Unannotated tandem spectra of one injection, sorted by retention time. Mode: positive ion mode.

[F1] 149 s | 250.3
250.4 | 100; 232.3 | 70; 250.4 | 41; 250.4 | 26; 250.4 | 25; 204.3 | 21; 105.1 | 21; 250.3 | 20; 232.4 | 18; 169.3 | 12

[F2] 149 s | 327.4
327.4 | 100; 327.5 | 51; 99.1 | 45; 327.5 | 32; 233.3 | 21; 309.5 | 17; 153.2 | 15; 95.1 | 14; 310.4 | 13; 327.4 | 12

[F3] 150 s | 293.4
187.2 | 100; 97.1 | 53; 127.2 | 48; 219.3 | 31; 99.1 | 15; 69.1 | 14; 109.1 | 13; 247.3 | 13; 169.2 | 9; 81.1 | 8

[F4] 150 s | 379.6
250.3 | 100; 232.3 | 80; 188.3 | 17; 251.3 | 14; 233.3 | 14; 379.5 | 12; 379.6 | 10; 71.2 | 7; 138.2 | 6; 105.1 | 5

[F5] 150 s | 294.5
294.5 | 100; 294.5 | 24; 294.4 | 17; 294.4 | 14; 277.4 | 9; 253.4 | 8; 173.5 | 5; 294.4 | 4; 276.4 | 3; 249.4 | 3

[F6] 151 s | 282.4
282.4 | 100; 282.5 | 16; 282.4 | 11; 282.5 | 11; 264.4 | 6; 208.3 | 6; 264.4 | 5; 242.3 | 4; 58.1 | 4; 265.4 | 4

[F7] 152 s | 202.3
126.2 | 100; 154.2 | 57; 70.1 | 35; 141.2 | 25; 129.2 | 22; 88.2 | 19; 111.2 | 19; 169.3 | 18; 158.3 | 18; 81.2 | 17

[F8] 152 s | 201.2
132.1 | 100; 116.1 | 46; 123.2 | 31; 114.1 | 30; 160.1 | 29; 95.2 | 22; 150.1 | 21; 151.2 | 21; 81.2 | 17; 201.3 | 11

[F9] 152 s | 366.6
366.6 | 100; 174.3 | 69; 366.5 | 36; 349.5 | 27; 88.2 | 21; 112.2 | 20; 132.2 | 16; 349.4 | 15; 366.6 | 12; 156.3 | 10

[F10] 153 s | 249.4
249.4 | 100; 231.4 | 42; 249.4 | 17; 249.3 | 8; 231.3 | 6; 232.3 | 5; 214.3 | 5; 203.3 | 4; 205.3 | 4; 173.5 | 3

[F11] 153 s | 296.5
296.5 | 100; 187.2 | 75; 97.1 | 49; 127.2 | 37; 219.3 | 22; 296.4 | 13; 69.1 | 13; 109.1 | 12; 247.3 | 11; 99.1 | 10

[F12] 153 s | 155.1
73.0 | 100; 114.1 | 96; 91.0 | 85; 132.1 | 61; 114.2 | 38; 155.3 | 24; 155.2 | 22; 127.2 | 20; 81.2 | 18; 109.1 | 17

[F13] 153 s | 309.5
309.5 | 100; 59.1 | 55; 309.5 | 54; 123.2 | 34; 309.4 | 25; 291.4 | 20; 173.5 | 12; 292.4 | 12; 109.2 | 10; 169.3 | 10

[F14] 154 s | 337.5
337.5 | 100; 337.5 | 58; 319.4 | 16; 337.6 | 16; 320.4 | 11; 337.4 | 9; 321.4 | 7; 292.4 | 6; 320.5 | 6; 293.4 | 5

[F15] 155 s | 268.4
268.5 | 100; 268.4 | 68; 227.4 | 12; 268.4 | 11; 250.4 | 10; 250.4 | 8; 268.4 | 8; 173.5 | 6; 250.4 | 5; 222.3 | 5

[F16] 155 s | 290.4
290.4 | 100; 290.5 | 87; 232.3 | 29; 290.5 | 12; 250.3 | 10; 126.2 | 10; 173.3 | 8; 126.2 | 7; 138.2 | 6; 204.3 | 6

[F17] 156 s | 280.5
280.5 | 100; 280.4 | 54; 280.4 | 24; 280.4 | 23; 263.4 | 21; 245.4 | 19; 136.2 | 12; 120.2 | 9; 280.4 | 9; 177.3 | 8

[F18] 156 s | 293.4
187.2 | 100; 97.1 | 63; 127.2 | 49; 219.3 | 36; 109.1 | 16; 139.2 | 15; 247.3 | 15; 69.1 | 13; 81.1 | 13; 99.1 | 12

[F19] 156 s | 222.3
114.1 | 100; 142.1 | 51; 160.1 | 23; 93.2 | 22; 132.1 | 17; 165.2 | 15; 121.2 | 9; 98.1 | 9; 57.0 | 9; 79.1 | 7

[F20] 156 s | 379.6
250.3 | 100; 232.3 | 77; 251.3 | 15; 188.3 | 13; 379.5 | 12; 233.3 | 12; 379.6 | 10; 105.1 | 6; 71.2 | 5; 204.3 | 3

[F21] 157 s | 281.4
281.4 | 100; 245.4 | 34; 263.4 | 22; 281.4 | 11; 281.5 | 10; 136.2 | 9; 124.2 | 6; 162.2 | 6; 173.5 | 5; 165.2 | 4

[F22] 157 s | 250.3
250.4 | 100; 232.3 | 70; 250.4 | 58; 250.4 | 49; 204.3 | 30; 105.1 | 23; 250.4 | 21; 250.3 | 18; 232.4 | 11; 232.3 | 8

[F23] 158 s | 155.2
127.2 | 100; 81.2 | 51; 109.2 | 42; 95.1 | 32; 85.1 | 28; 155.2 | 11; 73.0 | 10; 79.1 | 10; 114.1 | 9; 91.0 | 8

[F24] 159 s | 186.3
186.3 | 100; 168.3 | 74; 111.2 | 66; 168.2 | 40; 137.2 | 27; 85.1 | 26; 93.2 | 15; 81.2 | 11; 155.2 | 11; 113.2 | 10

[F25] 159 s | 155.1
127.2 | 100; 81.2 | 55; 109.2 | 41; 95.1 | 31; 85.1 | 27; 114.1 | 12; 73.0 | 12; 155.2 | 11; 91.0 | 10; 79.1 | 10

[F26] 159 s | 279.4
279.4 | 100; 279.4 | 46; 219.3 | 34; 149.2 | 28; 247.4 | 12; 279.4 | 12; 201.2 | 9; 261.4 | 6; 57.1 | 4; 279.5 | 4

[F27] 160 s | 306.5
84.2 | 100; 291.4 | 34; 129.2 | 29; 123.2 | 29; 227.2 | 29; 173.5 | 20; 81.2 | 17; 123.2 | 17; 175.3 | 15; 59.1 | 15

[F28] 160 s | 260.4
260.4 | 100; 260.4 | 16; 96.2 | 14; 149.2 | 6; 229.3 | 3; 243.4 | 3; 148.3 | 3; 242.4 | 3; 86.2 | 3; 102.2 | 2

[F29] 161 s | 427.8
129.2 | 100; 85.2 | 79; 111.2 | 79; 101.2 | 72; 71.2 | 70; 147.2 | 70; 269.5 | 43; 393.5 | 35; 427.6 | 33; 375.5 | 29

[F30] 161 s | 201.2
132.1 | 100; 116.1 | 38; 123.2 | 35; 114.1 | 30; 201.2 | 28; 151.2 | 27; 160.1 | 26; 95.2 | 25; 81.2 | 22; 150.1 | 14

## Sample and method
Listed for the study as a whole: Synechococcus, environmental samples
Mass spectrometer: Orbitrap ID-X
Extract: PPL solid-phase extraction
Method: Orbitrap ID-X, positive mode, MS2
Project: DOM Interlab-LCMS 2021 - lab13
